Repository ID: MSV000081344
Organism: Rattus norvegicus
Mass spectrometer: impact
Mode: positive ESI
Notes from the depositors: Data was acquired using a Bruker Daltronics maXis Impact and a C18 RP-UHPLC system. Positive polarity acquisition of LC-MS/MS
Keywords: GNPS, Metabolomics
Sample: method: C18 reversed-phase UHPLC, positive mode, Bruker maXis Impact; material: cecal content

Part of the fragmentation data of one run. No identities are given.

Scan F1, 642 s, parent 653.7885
mass/charge	I
653.7878	100
447.3002	6
117.0932	5
505.3441	5
389.2578	5
621.4310	4
563.3892	4
637.4253	4
405.2549	3
175.1366	3
417.2744	3
380.2528	3
504.3391	3
115.0775	3

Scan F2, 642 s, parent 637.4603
mass/charge	I
117.0930	100
419.2694	87
447.3018	87
563.3876	84
389.2595	77
621.4316	71
635.1772	70
505.3461	68
424.2812	55
175.1357	51
361.2274	50
482.3228	48
635.4310	48
157.1242	48

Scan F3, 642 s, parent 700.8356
mass/charge	I
697.8135	100
697.4785	58
117.0933	51
698.1458	47
175.1366	45
698.4807	36
695.4652	27
651.4417	26
233.1775	24
405.2563	22
419.2710	21
157.1251	21
637.4284	21
389.2597	20

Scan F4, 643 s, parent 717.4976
mass/charge	I
717.4977	100
117.0932	10
175.1368	9
438.2963	8
447.3010	8
505.3446	8
409.2766	8
389.2587	8
679.4735	7
99.0821	7
467.3174	7
621.4290	6
563.3879	6
157.1239	6

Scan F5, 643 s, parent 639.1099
mass/charge	I
639.1102	100
117.0930	6
447.3007	6
389.2583	5
563.3842	4
505.3430	4
419.2681	4
621.4267	4
409.2768	3
175.1362	3
395.2603	3
477.3106	3
593.3943	3
424.2784	3

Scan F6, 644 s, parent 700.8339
mass/charge	I
697.8143	100
697.4772	73
117.0927	65
175.1367	64
698.1480	50
99.0818	43
157.1252	37
115.0770	34
477.3092	32
698.4829	32
233.1790	30
505.3398	30
446.2925	28
395.2568	28

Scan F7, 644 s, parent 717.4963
mass/charge	I
717.4954	100
117.0929	11
175.1364	11
621.4285	9
505.3440	9
447.2968	8
438.2927	7
233.1784	7
389.2586	7
133.0880	6
467.3174	6
563.3841	6
679.4703	6
115.0771	6

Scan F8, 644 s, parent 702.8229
mass/charge	I
702.8200	100
117.0926	7
157.1262	5
99.0827	5
175.1362	5
447.3002	5
395.2591	5
419.2677	5
453.3013	5
115.0774	4
621.4265	4
563.3863	4
403.2557	4
477.3127	4

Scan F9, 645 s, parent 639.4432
mass/charge	I
639.4424	100
447.2995	7
505.3418	7
389.2575	6
419.2644	6
563.3817	5
482.3212	5
424.2808	5
477.3080	4
453.2982	4
621.4239	4
117.0932	4
175.1347	4
593.3939	4

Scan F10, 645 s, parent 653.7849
mass/charge	I
653.7833	100
447.2994	8
389.2582	5
621.4279	5
505.3399	4
563.3862	4
117.0929	4
157.1246	3
637.4202	3
417.2712	3
475.3153	3
388.2471	3
504.3343	3
233.1804	3

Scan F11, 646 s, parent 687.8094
mass/charge	I
687.8072	100
117.0918	6
651.4373	5
175.1346	4
453.2996	3
361.2232	3
563.3847	3
419.2659	3
87.0448	3
157.1242	3
593.3932	3
99.0821	3
621.4285	3
190.9058	3

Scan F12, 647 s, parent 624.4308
mass/charge	I
622.0346	100
624.4295	39
540.0103	11
477.9927	4
558.0206	3
447.2964	3
475.9967	3
621.4284	2
393.9760	2
433.2808	2
175.1350	2
389.2566	2
505.3397	2
117.0930	2

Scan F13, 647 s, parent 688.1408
mass/charge	I
688.1383	100
117.0921	8
447.2950	6
505.3363	5
563.3815	5
497.3285	5
175.1341	5
482.3163	4
651.4281	4
409.2675	4
621.4257	4
389.2543	4
419.2638	4
115.0771	4

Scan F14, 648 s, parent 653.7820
mass/charge	I
653.7814	100
389.2545	7
117.0923	7
505.3419	7
447.2977	6
650.1811	5
621.4185	4
175.1337	4
504.3246	4
563.3854	4
417.2692	3
99.0807	3
186.1281	3
313.2030	3

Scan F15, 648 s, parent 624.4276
mass/charge	I
622.0320	100
624.4273	53
540.0088	12
477.9923	5
558.0180	4
447.2955	3
621.4213	3
455.9905	3
475.9955	3
505.3350	3
389.2539	2
607.4060	2
393.9751	2
117.0904	2

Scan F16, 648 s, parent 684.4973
mass/charge	I
117.0920	100
175.1345	90
682.7930	89
681.4484	84
505.3365	78
682.1243	71
447.2967	71
682.4578	67
389.2529	64
157.1226	59
679.4643	53
621.4232	51
681.7121	50
133.0874	48

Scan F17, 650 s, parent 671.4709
mass/charge	I
668.4529	100
117.0916	74
447.2906	73
668.7816	65
668.1172	64
175.1322	59
505.3360	58
115.0756	52
389.2522	49
621.4182	47
563.3758	44
669.1209	44
446.2881	37
463.2869	35

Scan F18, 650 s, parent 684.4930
mass/charge	I
447.2932	100
117.0912	86
682.4550	86
175.1338	77
682.1182	76
621.4189	73
389.2513	71
505.3364	71
563.3749	64
468.2980	58
410.2594	55
682.7908	55
679.4603	52
681.4476	50

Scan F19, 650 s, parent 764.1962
mass/charge	I
760.8461	100
760.5173	89
761.1790	81
175.1337	70
117.0909	55
157.1233	50
99.0806	49
133.0862	49
761.5240	47
233.1753	38
762.5109	27
477.3049	26
115.0752	24
177.1131	23

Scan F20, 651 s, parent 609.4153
mass/charge	I
609.4140	100
447.2927	8
389.2496	6
505.3338	6
117.0914	5
563.3770	5
175.1324	5
438.2888	4
409.2686	4
409.7706	3
233.1764	3
313.1967	3
351.2269	2
525.8608	2

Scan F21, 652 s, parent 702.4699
mass/charge	I
702.4700	100
117.0899	7
447.2896	6
505.3311	5
621.4120	4
175.1328	4
389.2517	4
563.3716	4
490.3099	4
115.0744	4
679.4604	3
133.0847	3
409.2659	3
99.0797	3

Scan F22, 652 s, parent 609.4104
mass/charge	I
609.4106	100
447.2915	8
117.0901	6
505.3303	6
389.2492	6
563.3724	5
409.2661	4
467.3067	4
438.2884	4
331.2086	4
175.1321	3
380.2467	3
496.3296	3
371.2391	3

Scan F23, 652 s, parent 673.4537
mass/charge	I
673.4530	100
447.2896	7
117.0899	6
389.2502	6
446.2852	5
505.3294	5
563.3754	5
621.4150	5
175.1328	4
417.2634	4
665.4379	4
637.4095	4
504.3254	4
409.2646	4

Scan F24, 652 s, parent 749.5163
mass/charge	I
746.1611	100
746.4963	91
117.0902	73
115.0757	46
157.1227	43
746.8265	43
99.0808	41
233.1743	37
175.1330	37
745.8265	37
133.0859	34
87.0432	29
747.1672	29
177.1130	24

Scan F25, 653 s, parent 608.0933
mass/charge	I
447.2900	100
505.3327	80
389.2475	76
563.3742	75
409.2661	71
438.2879	63
467.3074	49
331.2063	43
117.0901	41
175.1322	36
380.2460	35
448.2907	28
409.7656	26
438.7866	26

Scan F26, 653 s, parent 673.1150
mass/charge	I
673.1152	100
447.2874	5
563.3712	4
117.0898	4
505.3297	4
446.2822	3
389.2472	3
405.2424	3
621.4118	3
388.2388	3
637.4094	3
380.2425	3
463.2806	3
175.1312	2

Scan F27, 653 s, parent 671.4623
mass/charge	I
117.0893	100
447.2881	81
505.3293	76
621.4108	62
175.1309	61
389.2477	59
446.2816	59
563.3703	58
475.3059	49
233.1725	47
405.2406	43
637.4059	43
504.3236	42
463.2851	41

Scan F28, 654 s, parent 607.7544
mass/charge	I
447.2899	100
505.3286	88
563.3703	85
389.2479	82
380.2434	61
438.2870	49
467.3066	48
117.0893	46
175.1314	46
409.2600	43
371.2384	40
331.2062	37
496.3207	34
313.1992	33

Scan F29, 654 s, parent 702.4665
mass/charge	I
702.4655	100
447.2884	7
117.0902	6
505.3266	5
621.4083	4
389.2464	4
175.1320	4
438.2862	3
461.2872	3
490.3079	3
377.2109	3
403.2455	3
186.1238	3
432.2644	3

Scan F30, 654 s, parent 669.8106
mass/charge	I
117.0898	100
447.2875	89
505.3297	74
621.4143	68
389.2479	68
175.1319	62
563.3714	62
405.2428	57
637.4068	53
446.2802	52
504.3232	49
475.3045	48
417.2588	48
388.2364	47

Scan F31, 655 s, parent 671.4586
mass/charge	I
117.0891	100
447.2852	73
621.4084	54
175.1302	52
405.2390	51
563.3693	50
409.2615	49
475.2999	49
389.2441	48
505.3278	46
504.3182	41
446.2791	40
233.1715	38
637.4056	38

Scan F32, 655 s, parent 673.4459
mass/charge	I
673.4467	100
117.0890	7
505.3268	7
447.2848	6
621.4105	6
446.2785	6
475.2971	6
389.2445	5
504.3209	5
463.2808	4
563.3664	4
405.2404	4
409.2621	4
175.1310	4

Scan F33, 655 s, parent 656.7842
mass/charge	I
447.2847	100
117.0889	99
389.2443	84
505.3241	82
621.4066	75
424.2683	67
563.3698	67
175.1309	67
477.2965	63
651.4203	61
99.0792	60
395.2469	59
482.3052	59
453.2874	58

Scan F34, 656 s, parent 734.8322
mass/charge	I
731.8105	100
117.0889	81
731.4808	81
175.1311	70
732.1464	55
157.1194	46
99.0786	44
447.2873	36
732.4817	34
731.1391	32
505.3312	30
133.0842	30
233.1700	29
651.4202	29

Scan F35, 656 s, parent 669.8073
mass/charge	I
505.3278	100
447.2869	92
175.1312	90
389.2430	86
563.3660	78
667.4332	66
405.2397	65
117.0896	65
446.2790	57
637.4045	53
621.4072	50
667.7665	46
417.2569	46
380.2409	45

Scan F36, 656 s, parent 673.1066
mass/charge	I
673.1077	100
446.2757	5
447.2833	4
505.3234	4
621.4041	4
389.2413	4
563.3608	4
409.2585	3
637.4016	3
475.2961	3
533.3388	3
405.2366	3
175.1292	3
504.3181	3

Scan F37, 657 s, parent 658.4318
mass/charge	I
658.4314	100
505.3252	5
117.0880	4
621.4044	4
447.2865	4
424.2605	4
453.2843	4
389.2420	4
563.3661	3
477.2917	3
175.1293	3
593.3744	3
419.2529	3
395.2415	3

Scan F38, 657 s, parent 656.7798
mass/charge	I
447.2829	100
621.4052	89
117.0879	84
389.2421	83
563.3631	77
505.3235	71
175.1295	70
419.2505	62
651.4117	59
482.3030	58
424.2629	57
477.2918	56
361.2113	51
453.2825	50

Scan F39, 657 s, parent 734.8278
mass/charge	I
117.0888	100
731.4678	97
175.1303	93
731.8071	76
731.1354	65
99.0784	63
157.1182	59
621.4056	57
447.2832	55
133.0824	51
233.1707	49
732.1382	45
505.3256	44
115.0722	43

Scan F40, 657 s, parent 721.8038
mass/charge	I
721.8048	100
117.0888	6
563.3621	5
409.2568	4
175.1286	4
467.2971	4
389.2425	4
447.2813	4
505.3236	4
157.1169	4
446.2751	3
679.4464	3
99.0777	3
438.2799	3

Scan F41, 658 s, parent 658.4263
mass/charge	I
658.4258	100
447.2785	5
505.3194	4
389.2387	4
651.4056	4
419.2493	4
117.0871	4
621.4006	3
563.3586	3
453.2791	3
99.0772	3
175.1286	3
424.2631	3
467.2963	3

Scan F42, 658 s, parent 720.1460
mass/charge	I
717.1266	100
716.7917	92
117.0874	77
717.4613	68
175.1278	64
115.0718	55
447.2776	54
389.2409	53
717.7966	52
99.0770	49
157.1165	49
621.3978	43
505.3184	43
467.2924	40

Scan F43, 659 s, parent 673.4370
mass/charge	I
673.4354	100
446.2727	6
670.4292	6
409.2562	6
504.3087	6
621.3975	6
447.2762	5
670.6819	5
389.2385	5
175.1287	5
117.0873	5
505.3156	5
417.2534	5
475.2922	5

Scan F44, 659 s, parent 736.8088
mass/charge	I
736.8077	100
117.0867	10
447.2801	9
175.1284	8
505.3199	7
679.4412	6
99.0771	5
389.2399	5
115.0726	5
621.3983	5
454.2652	5
563.3620	4
483.2882	4
409.2564	4

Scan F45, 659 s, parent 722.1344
mass/charge	I
722.1331	100
117.0878	8
409.2548	5
679.4390	5
447.2780	5
438.2750	5
467.2942	5
175.1272	5
563.3586	4
525.3339	4
380.2369	4
233.1688	4
446.2738	4
453.2795	4

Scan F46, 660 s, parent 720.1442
mass/charge	I
117.0874	100
717.1210	79
175.1271	59
716.7897	59
505.3150	54
621.3967	48
438.2703	45
447.2780	44
679.4374	43
467.2902	40
717.4579	39
157.1167	38
380.2327	37
389.2365	36

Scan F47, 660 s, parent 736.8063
mass/charge	I
736.8057	100
117.0872	10
447.2757	7
175.1271	6
563.3569	6
389.2409	5
505.3148	5
621.3959	5
438.2724	5
425.2491	4
133.0814	4
454.2738	4
186.1183	4
679.4354	4

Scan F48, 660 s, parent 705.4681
mass/charge	I
702.4491	100
702.7848	77
702.1135	73
703.1225	39
117.0874	35
703.4496	31
175.1277	25
99.0776	24
477.2854	24
419.2479	23
593.3704	22
651.4086	22
157.1169	22
447.2788	19

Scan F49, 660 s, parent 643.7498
mass/charge	I
643.7500	100
117.0877	5
447.2808	5
607.3829	5
433.2651	4
491.3040	4
563.3560	4
505.3203	4
175.1277	4
621.3970	4
549.3409	4
389.2386	3
402.2462	3
460.2853	3

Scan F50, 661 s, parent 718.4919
mass/charge	I
716.4528	100
716.7886	81
175.1274	76
716.1170	67
117.0866	65
679.4391	49
447.2780	47
563.3568	45
621.3989	44
157.1170	44
505.3181	43
467.2913	43
389.2388	43
409.2557	41

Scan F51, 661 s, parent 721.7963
mass/charge	I
721.7958	100
117.0867	7
447.2768	5
505.3163	5
99.0768	4
157.1176	3
679.4388	3
563.3554	3
175.1272	3
133.0820	3
409.2522	3
438.2710	3
389.2390	3
621.3966	3

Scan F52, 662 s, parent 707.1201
mass/charge	I
707.1213	100
117.0876	4
447.2772	3
175.1275	3
468.2866	3
424.2591	3
157.1173	3
453.2794	3
505.3188	3
497.3059	2
439.2656	2
593.3684	2
438.2742	2
482.2957	2

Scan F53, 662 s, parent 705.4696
mass/charge	I
702.4489	100
702.7814	74
702.1104	67
117.0873	65
175.1271	56
447.2779	47
419.2452	42
99.0781	42
679.4351	41
505.3170	40
439.2632	38
389.2401	36
433.2628	36
703.1206	36

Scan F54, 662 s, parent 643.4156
mass/charge	I
643.4144	100
447.2808	6
117.0865	5
433.2621	4
505.3170	4
563.3576	4
389.2401	4
431.2628	4
621.3981	3
402.2444	3
460.2853	3
438.2734	3
375.2220	3
607.3817	2

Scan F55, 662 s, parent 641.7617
mass/charge	I
447.2766	100
563.3573	100
433.2592	95
117.0877	92
505.3181	90
460.2857	86
431.2658	85
389.2383	83
549.3408	82
175.1268	81
491.3015	79
621.3959	78
438.2735	75
402.2470	74

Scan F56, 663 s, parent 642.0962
mass/charge	I
447.2783	100
621.3962	84
505.3167	80
117.0868	75
433.2606	72
389.2374	71
491.3011	64
175.1275	63
438.2767	63
607.3817	62
375.2238	61
549.3419	60
563.3561	58
402.2463	57

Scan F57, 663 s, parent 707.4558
mass/charge	I
707.4556	100
117.0864	6
447.2762	5
468.2827	5
505.3210	4
409.2539	4
526.3229	4
389.2375	4
410.2428	4
417.2494	4
563.3520	4
621.3975	4
439.2632	4
679.4351	4

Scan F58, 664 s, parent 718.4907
mass/charge	I
716.4497	100
716.1171	79
117.0867	69
716.7804	61
447.2772	52
679.4368	52
563.3601	51
175.1270	45
505.3206	43
621.3956	41
490.2981	38
409.2523	37
157.1174	34
151.0816	33

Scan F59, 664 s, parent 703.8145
mass/charge	I
117.0874	100
702.1101	97
701.7756	67
701.4382	61
447.2761	59
175.1274	58
157.1169	56
621.3943	55
679.4393	55
438.2748	53
439.2640	50
505.3144	49
681.4167	49
497.3035	48

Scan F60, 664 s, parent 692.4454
mass/charge	I
692.4455	100
117.0863	5
447.2764	5
679.4439	3
563.3605	3
505.3148	3
417.2542	3
419.2466	3
504.3130	3
389.2372	3
388.2295	3
99.0766	3
233.1665	3
405.2310	3

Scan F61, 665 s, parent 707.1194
mass/charge	I
707.1208	100
117.0870	5
447.2764	4
175.1267	4
505.3130	3
679.4317	3
621.3935	3
439.2643	3
157.1179	3
563.3559	3
468.2845	3
389.2377	3
410.2422	3
497.3063	2

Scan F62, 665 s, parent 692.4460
mass/charge	I
692.4453	100
117.0870	6
679.4352	4
475.2904	4
621.3964	3
447.2789	3
389.2355	3
505.3147	3
417.2484	3
405.2325	3
175.1266	3
438.2751	3
157.1190	2
388.2295	2

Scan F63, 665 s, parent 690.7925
mass/charge	I
687.7719	100
687.4370	75
688.1086	58
505.3156	49
447.2788	48
117.0873	47
621.3956	47
563.3530	44
389.2389	40
446.2733	40
157.1173	40
405.2318	39
637.3879	37
475.2905	36

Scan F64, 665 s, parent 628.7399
mass/charge	I
628.7393	100
447.2737	8
621.3942	7
505.3163	7
563.3572	6
389.2375	6
117.0869	5
438.2723	5
409.2534	4
467.2922	4
175.1267	3
380.2337	3
313.1861	3
496.3111	3

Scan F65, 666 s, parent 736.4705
mass/charge	I
736.4685	100
447.2762	9
117.0861	8
679.4379	8
175.1274	7
505.3170	6
563.3619	6
389.2367	6
409.2525	5
438.2731	5
621.3893	4
467.2971	4
233.1687	4
99.0769	4

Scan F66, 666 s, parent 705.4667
mass/charge	I
117.0868	100
175.1272	92
505.3163	85
447.2766	80
621.3935	79
389.2363	72
679.4317	66
563.3566	62
99.0767	60
468.2828	57
449.2560	56
439.2642	53
702.4444	49
410.2456	48

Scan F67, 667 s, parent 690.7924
mass/charge	I
117.0871	100
447.2744	90
175.1272	81
687.7698	63
505.3165	58
405.2306	57
621.4007	56
563.3536	55
446.2720	49
679.4354	49
389.2376	48
438.2741	42
504.3077	41
157.1165	41

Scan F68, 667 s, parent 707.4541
mass/charge	I
707.4539	100
447.2755	7
117.0866	7
468.2842	6
439.2643	6
389.2362	5
679.4342	5
410.2421	5
497.3035	5
381.2239	5
621.3935	5
563.3547	4
505.3161	4
391.2166	4

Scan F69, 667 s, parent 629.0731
mass/charge	I
629.0725	100
447.2777	7
505.3151	7
563.3558	6
621.3986	6
389.2372	6
438.2729	5
409.2531	4
380.2330	4
117.0858	3
467.2944	3
496.3120	3
175.1274	3
525.3330	3

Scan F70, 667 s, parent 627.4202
mass/charge	I
447.2761	100
621.3930	84
505.3149	80
389.2386	75
563.3552	63
438.2724	61
409.2516	50
467.2909	48
496.3116	44
380.2328	43
117.0858	41
175.1266	40
186.1162	38
371.2261	37

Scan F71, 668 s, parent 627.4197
mass/charge	I
447.2745	100
621.3951	96
505.3147	84
389.2373	83
563.3562	77
438.2713	66
409.2514	60
496.3130	48
117.0867	45
467.2899	43
380.2321	34
438.7704	33
371.2256	30
331.1961	30

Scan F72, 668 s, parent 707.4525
mass/charge	I
707.4531	100
117.0868	6
439.2625	6
447.2757	6
468.2801	6
497.3042	5
679.4344	5
505.3145	5
563.3536	5
410.2428	5
467.2903	5
621.3932	4
391.2149	4
381.2239	4

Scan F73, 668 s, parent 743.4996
mass/charge	I
741.1409	100
740.8077	81
741.4743	70
692.1096	52
692.4409	50
741.8084	38
117.0869	33
496.3112	33
447.2757	32
737.4721	30
409.2527	26
175.1265	25
438.2719	24
525.3329	24

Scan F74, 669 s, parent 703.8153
mass/charge	I
701.7758	100
117.0862	91
702.1091	86
447.2774	85
701.4390	83
621.3920	78
505.3173	74
679.4351	69
563.3565	66
175.1271	65
439.2624	61
497.3006	59
391.2181	56
389.2374	56

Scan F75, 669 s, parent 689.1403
mass/charge	I
447.2764	100
117.0870	100
446.2688	85
175.1269	79
505.3181	78
679.4332	75
621.3965	75
563.3541	72
389.2370	70
687.4329	62
637.3871	55
579.3478	52
417.2490	52
157.1168	50

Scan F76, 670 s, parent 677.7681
mass/charge	I
677.7690	100
117.0856	5
505.3176	5
447.2735	5
419.2447	4
477.2859	4
621.3952	4
482.2954	4
395.2392	3
453.2786	3
389.2364	3
675.1666	3
361.2073	3
424.2565	3

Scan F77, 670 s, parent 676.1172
mass/charge	I
673.0994	100
117.0866	72
447.2746	71
505.3152	66
673.4295	64
175.1272	63
672.7614	61
621.3950	57
563.3555	50
424.2567	47
419.2474	47
477.2859	45
651.4053	43
593.3681	42

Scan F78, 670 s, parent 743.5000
mass/charge	I
741.1394	100
740.8067	78
741.4747	65
741.8077	31
692.1096	23
692.4416	19
447.2750	18
117.0867	17
438.2743	17
496.3146	16
467.2936	16
409.2505	15
679.4356	15
505.3166	15

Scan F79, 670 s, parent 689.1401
mass/charge	I
447.2761	100
505.3151	91
679.4357	77
117.0876	72
389.2375	70
621.3939	65
475.2909	63
405.2302	63
563.3537	63
504.3106	63
446.2691	62
438.2737	54
686.7660	54
388.2301	51

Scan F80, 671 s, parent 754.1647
mass/charge	I
750.8087	100
751.4768	85
117.0868	85
751.1436	81
175.1280	54
99.0764	52
157.1165	41
751.8165	41
750.4713	37
115.0709	37
431.2617	35
447.2755	34
446.2687	29
621.3946	29

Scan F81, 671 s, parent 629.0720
mass/charge	I
629.0721	100
447.2755	7
621.3950	6
389.2366	6
505.3145	5
563.3549	5
409.2546	5
467.2932	4
380.2321	4
117.0864	3
496.3126	3
438.2708	3
351.2137	3
331.1972	3

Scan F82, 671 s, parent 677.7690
mass/charge	I
677.7693	100
447.2751	4
505.3159	3
424.2567	3
621.3964	3
117.0862	3
395.2362	3
453.2753	3
438.2720	3
389.2346	3
482.2951	3
563.3580	3
651.4024	3
419.2446	3

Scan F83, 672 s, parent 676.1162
mass/charge	I
117.0866	100
447.2776	99
505.3132	92
389.2372	86
419.2480	84
621.3939	82
651.4050	82
175.1268	75
482.2971	69
563.3567	68
477.2849	66
424.2574	64
511.3176	64
673.0966	61

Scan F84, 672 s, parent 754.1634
mass/charge	I
117.0862	100
750.8091	92
175.1270	76
751.1403	73
751.4765	71
750.4702	53
157.1164	47
621.3942	41
389.2373	39
99.0769	35
233.1650	35
115.0718	35
87.0412	34
505.3113	33

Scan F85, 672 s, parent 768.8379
mass/charge	I
745.1519	100
744.8212	86
117.0866	78
765.4781	69
745.4863	69
505.3078	66
175.1268	62
157.1166	58
765.1477	56
447.2664	55
737.4725	54
679.4302	53
99.0769	52
563.3540	50

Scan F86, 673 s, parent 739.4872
mass/charge	I
736.4684	100
117.0863	86
737.4724	63
447.2760	62
467.2931	57
389.2378	56
175.1270	55
736.1342	52
736.8027	50
505.3123	50
438.2719	49
563.3567	47
409.2526	46
496.3144	46

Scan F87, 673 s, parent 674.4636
mass/charge	I
117.0866	100
447.2755	91
505.3154	67
175.1270	67
621.3953	66
453.2757	64
419.2449	64
424.2571	61
651.4054	61
389.2348	60
477.2863	58
482.2941	57
593.3636	56
563.3563	53

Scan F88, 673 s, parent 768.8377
mass/charge	I
745.1564	100
744.8193	74
117.0867	57
175.1279	54
745.4891	50
765.4761	49
505.3121	44
447.2734	40
765.8154	39
563.3428	38
737.4719	33
99.0764	32
679.4293	30
467.2953	29

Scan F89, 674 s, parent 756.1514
mass/charge	I
756.1504	100
117.0868	9
447.2750	7
621.3950	6
389.2347	6
175.1271	5
563.3546	5
737.4728	5
157.1177	5
438.2737	5
679.4300	5
432.2538	4
467.2866	4
483.2859	4

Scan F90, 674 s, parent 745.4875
mass/charge	I
745.4863	100
741.8097	30
438.2708	18
692.4426	18
742.1417	17
692.1076	16
447.2766	14
467.2945	14
496.3108	13
409.2545	12
380.2324	11
389.2367	10
737.4737	10
525.3323	10

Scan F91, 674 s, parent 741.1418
mass/charge	I
741.1413	100
117.0868	12
438.2728	11
447.2772	11
409.2523	10
467.2932	9
496.3124	9
679.4343	9
621.3928	9
175.1265	9
737.4733	9
505.3152	9
389.2368	8
525.3334	8
